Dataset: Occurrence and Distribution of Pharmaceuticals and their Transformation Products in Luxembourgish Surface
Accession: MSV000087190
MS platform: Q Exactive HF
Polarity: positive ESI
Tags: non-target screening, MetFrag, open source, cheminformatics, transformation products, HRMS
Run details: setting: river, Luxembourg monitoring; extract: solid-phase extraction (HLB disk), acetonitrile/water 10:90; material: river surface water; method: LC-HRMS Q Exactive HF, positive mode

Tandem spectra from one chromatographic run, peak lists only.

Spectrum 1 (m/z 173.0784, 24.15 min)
116.966:6 130.982:9 144.998:12 156.998:6 159.013:100 173.079:46

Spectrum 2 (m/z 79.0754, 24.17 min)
61.011:32 62.019:8 63.998:100

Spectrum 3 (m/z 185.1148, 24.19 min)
55.028:4 129.018:6 143.086:7 157.101:14 185.115:100

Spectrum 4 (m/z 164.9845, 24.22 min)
86.993:7 101.009:12 105.003:12 119.019:100 133.035:34 137.030:29 151.045:10

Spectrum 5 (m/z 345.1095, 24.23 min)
107.031:6 253.726:7 261.729:7 273.132:11 273.167:100 287.148:7 298.241:8 345.108:12

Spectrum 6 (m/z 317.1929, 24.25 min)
57.063:1 62.982:1 68.041:1 90.977:1 107.085:1 135.003:1 177.165:1 202.978:1 208.168:2 220.988:1 317.193:100

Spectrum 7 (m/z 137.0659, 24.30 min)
66.943:62 67.054:61 81.070:100 93.872:60 95.086:100 122.073:73

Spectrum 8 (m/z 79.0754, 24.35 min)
61.011:33 62.019:8 63.998:100

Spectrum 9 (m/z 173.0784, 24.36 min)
116.966:4 130.982:10 144.998:11 156.998:6 159.013:100 173.079:37

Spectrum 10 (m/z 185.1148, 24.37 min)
52.060:5 79.939:4 88.953:14 112.945:5 129.018:6 139.124:5 143.086:10 149.935:5 157.102:11 185.115:100

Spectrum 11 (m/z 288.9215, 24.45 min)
90.977:100 220.935:8

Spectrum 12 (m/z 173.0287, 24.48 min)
116.966:5 130.982:10 144.998:10 156.998:6 159.013:100 173.029:25

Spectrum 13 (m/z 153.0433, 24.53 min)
56.965:9 70.980:7 88.953:31 93.022:7 104.948:67 106.964:100 107.037:6 116.948:7 118.964:21 120.979:51 122.959:15 124.974:7 125.039:12 134.959:11 136.974:7

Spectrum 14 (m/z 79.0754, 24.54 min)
61.011:35 62.019:9 63.998:100

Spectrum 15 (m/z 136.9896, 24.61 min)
109.102:100

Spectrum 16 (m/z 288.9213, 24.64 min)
90.977:100 220.935:8

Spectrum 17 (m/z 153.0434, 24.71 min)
56.965:18 70.981:20 88.953:60 88.991:9 93.022:4 104.948:67 106.964:100 116.948:7 118.964:19 120.979:42 122.959:11 124.974:5 125.039:30 134.959:9 136.974:5

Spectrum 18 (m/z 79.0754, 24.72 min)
61.011:33 62.019:8 63.998:100

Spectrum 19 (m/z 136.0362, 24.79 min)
55.945:4 71.952:100 109.011:6

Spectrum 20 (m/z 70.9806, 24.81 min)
53.518:6 54.133:6 56.965:100 70.981:52

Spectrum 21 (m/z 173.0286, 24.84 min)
116.966:5 130.982:9 144.998:11 156.998:6 159.013:100 173.029:27

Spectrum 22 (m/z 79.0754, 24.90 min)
61.011:35 62.019:8 63.998:100

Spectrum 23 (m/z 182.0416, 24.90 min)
84.960:100 85.963:36 102.970:16 103.974:7 116.986:11 117.989:6 120.981:5 134.997:9 136.000:8 149.012:4

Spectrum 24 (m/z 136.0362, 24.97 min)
71.952:100 108.081:5

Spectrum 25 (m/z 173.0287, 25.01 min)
116.966:6 130.982:9 144.998:11 156.998:6 159.013:100 173.029:29

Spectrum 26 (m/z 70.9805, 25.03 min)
52.392:5 55.647:5 56.965:100 58.335:5 64.511:6 70.981:60

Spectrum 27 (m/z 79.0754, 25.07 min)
61.011:33 62.019:8 63.998:100

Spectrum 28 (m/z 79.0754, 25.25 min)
61.011:35 62.019:8 63.998:100

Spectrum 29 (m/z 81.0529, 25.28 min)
54.042:1 63.007:5 64.014:1 64.986:1 65.994:14 79.054:2 81.053:100

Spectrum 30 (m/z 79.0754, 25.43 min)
61.011:34 62.019:8 63.998:100

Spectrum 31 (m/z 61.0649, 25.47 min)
61.011:11 61.040:23 61.065:100 61.084:17

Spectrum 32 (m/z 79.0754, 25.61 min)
61.011:35 62.019:8 63.998:100

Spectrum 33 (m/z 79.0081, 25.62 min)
61.011:34 62.019:8 63.998:100

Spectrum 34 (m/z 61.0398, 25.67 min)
61.011:26 61.040:46 61.065:100 61.084:28

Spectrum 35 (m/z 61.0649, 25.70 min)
61.011:32 61.040:56 61.065:100 61.084:26

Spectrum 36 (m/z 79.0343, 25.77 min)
61.011:34 62.019:9 63.998:100

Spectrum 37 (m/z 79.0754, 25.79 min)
61.011:34 62.019:8 63.998:100

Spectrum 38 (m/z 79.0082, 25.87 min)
61.011:34 62.019:8 63.998:100

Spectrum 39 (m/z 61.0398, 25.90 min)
61.011:49 61.040:73 61.065:100 61.084:39

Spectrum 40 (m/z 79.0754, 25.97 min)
61.011:35 62.019:8 63.998:100

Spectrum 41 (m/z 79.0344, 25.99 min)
61.011:34 62.019:8 63.998:100

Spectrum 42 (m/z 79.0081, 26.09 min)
61.011:34 62.019:9 63.998:100

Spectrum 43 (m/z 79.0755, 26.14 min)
61.011:34 62.019:8 63.998:100

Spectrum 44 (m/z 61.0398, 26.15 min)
61.011:61 61.040:100 61.065:81 61.084:53

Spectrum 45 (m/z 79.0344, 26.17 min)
61.011:34 62.019:8 63.998:100

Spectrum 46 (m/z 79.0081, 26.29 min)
61.011:35 62.019:8 63.998:100

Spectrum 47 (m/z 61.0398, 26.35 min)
53.973:1 61.040:100

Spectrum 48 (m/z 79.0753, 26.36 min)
61.011:34 62.019:8 63.998:100

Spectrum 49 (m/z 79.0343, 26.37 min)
61.011:34 62.019:8 63.998:100

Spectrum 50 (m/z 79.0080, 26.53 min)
61.011:34 62.019:9 63.998:100

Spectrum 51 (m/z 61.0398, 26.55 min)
61.011:49 61.040:100 61.065:53 61.084:45
